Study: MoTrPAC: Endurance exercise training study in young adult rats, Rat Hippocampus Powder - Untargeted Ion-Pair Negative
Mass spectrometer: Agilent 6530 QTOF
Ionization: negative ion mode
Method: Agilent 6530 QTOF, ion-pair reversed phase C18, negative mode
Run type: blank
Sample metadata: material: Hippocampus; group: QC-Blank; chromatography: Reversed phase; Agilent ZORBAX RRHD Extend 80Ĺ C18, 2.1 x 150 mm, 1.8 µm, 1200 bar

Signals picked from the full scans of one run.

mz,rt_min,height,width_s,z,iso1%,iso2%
310.203,0.31,3.5e3,6,-,-,-
59.014,0.32,4.8e3,10,-,-,-
310.202,0.32,3.8e3,8,-,-,-
116.929,0.97,4.0e3,20,-,-,-
872.999,1.04,1.8e4,5,-,-,-
1100.968,1.04,6.1e3,6,-,-,-
936.967,1.04,5.5e3,5,-,-,-
497.044,1.04,4.3e3,5,-,-,-
759.009,1.04,4.0e3,6,-,-,-
989.989,1.04,3.7e3,5,-,-,-
772.969,1.04,3.0e3,7,-,-,-
902.975,1.04,3.0e3,10,-,-,-
738.977,1.04,3.0e3,8,-,-,-
794.908,1.04,2.2e3,7,-,-,-
938.954,1.04,2.0e3,7,-,-,-
715.015,1.05,3.6e5,5,1,20,6
797.015,1.05,3.2e5,5,1,22,8
633.015,1.05,3.1e5,5,1,18,5
879.016,1.05,2.8e5,5,1,27,9
961.016,1.05,2.5e5,5,1,27,10
1043.016,1.05,2.0e5,5,1,30,11
1125.016,1.05,1.5e5,5,1,33,-
1085.003,1.05,4.9e4,5,1,32,-
945.042,1.05,1.7e4,5,1,27,-
701.000,1.05,1.6e4,5,1,23,-
699.041,1.05,1.6e4,5,1,27,-
954.999,1.05,1.6e4,5,1,29,-
1027.041,1.05,1.5e4,5,1,30,-
1037.000,1.05,1.5e4,5,1,30,-
1119.001,1.05,1.3e4,6,1,41,-
223.013,1.05,1.2e4,5,-,-,-
1109.040,1.05,1.2e4,4,1,33,-
1111.004,1.05,1.1e4,5,-,-,-
743.044,1.05,1.1e4,5,1,26,-
907.042,1.05,1.1e4,5,1,31,-
989.041,1.05,1.1e4,4,1,31,-
661.044,1.05,8.5e3,5,1,24,-
1191.040,1.05,7.8e3,5,-,-,-
1023.008,1.05,7.0e3,4,-,-,-
1187.508,1.05,6.8e3,5,2,73,-
1146.511,1.05,6.2e3,4,2,96,-
1105.510,1.05,5.8e3,4,-,-,-
982.008,1.05,5.6e3,4,-,-,-
1182.968,1.05,4.9e3,6,-,-,-
453.040,1.05,4.5e3,5,-,-,-
729.029,1.05,3.6e3,4,-,-,-
1036.013,1.05,3.6e3,4,-,-,-
1072.044,1.05,3.5e3,5,-,-,-
811.028,1.05,3.2e3,4,-,-,-
647.029,1.05,2.4e3,5,-,-,-
1070.020,1.05,2.2e3,4,-,-,-
551.014,1.07,2.4e5,5,1,15,4
469.014,1.07,1.3e5,5,1,15,4
387.014,1.07,8.6e4,5,1,12,3
921.002,1.07,6.0e4,6,1,26,11
1003.003,1.07,5.4e4,5,1,28,12
1167.004,1.07,4.2e4,5,1,34,-
305.013,1.07,4.0e4,5,1,11,-
141.012,1.07,3.4e4,5,-,-,-
863.041,1.07,1.8e4,5,-,-,-
781.042,1.07,1.6e4,5,1,30,-
865.003,1.07,1.5e4,5,1,25,-
783.001,1.07,1.5e4,5,1,25,-
947.002,1.07,1.4e4,6,1,34,-
1029.004,1.07,1.4e4,5,1,32,37
617.041,1.07,1.3e4,5,1,25,-
825.044,1.07,1.2e4,5,1,25,-
1193.002,1.07,1.0e4,5,-,-,-
535.040,1.07,8.1e3,5,-,-,-
1064.008,1.07,7.7e3,4,-,-,-
537.000,1.07,7.2e3,5,-,-,-
1194.998,1.07,6.6e3,5,-,-,-
1128.006,1.07,5.7e3,4,-,-,-
905.026,1.07,5.6e3,5,1,31,-
59.013,1.07,5.3e3,7,-,-,-
1113.004,1.07,5.2e3,5,-,-,-
1167.509,1.07,4.8e3,4,-,-,-
850.963,1.07,4.4e3,8,-,-,-
1126.510,1.07,3.9e3,4,-,-,-
1155.004,1.07,3.6e3,5,-,-,-
1183.985,1.07,3.2e3,5,-,-,-
371.041,1.07,3.0e3,5,-,-,-
859.007,1.07,2.6e3,5,-,-,-
900.007,1.07,2.5e3,4,1,71,-
712.911,1.07,2.1e3,10,-,-,-
839.002,1.09,6.5e4,8,1,23,8
757.002,1.09,6.1e4,5,1,19,-
823.028,1.09,6.4e3,5,-,-,-
1136.976,1.09,6.1e3,6,-,-,-
1018.968,1.09,5.9e3,6,-,-,-
741.028,1.09,4.6e3,5,-,-,-
854.968,1.09,4.4e3,8,-,-,-
677.013,1.09,2.8e3,5,-,-,-
806.973,1.09,2.7e3,8,-,-,-
984.978,1.09,2.6e3,6,-,-,-
820.979,1.09,2.6e3,8,-,-,-
1123.977,1.09,2.5e3,5,-,-,-
620.003,1.09,2.4e3,5,-,-,-
883.008,1.09,2.3e3,5,-,-,-
876.909,1.09,2.1e3,8,-,-,-
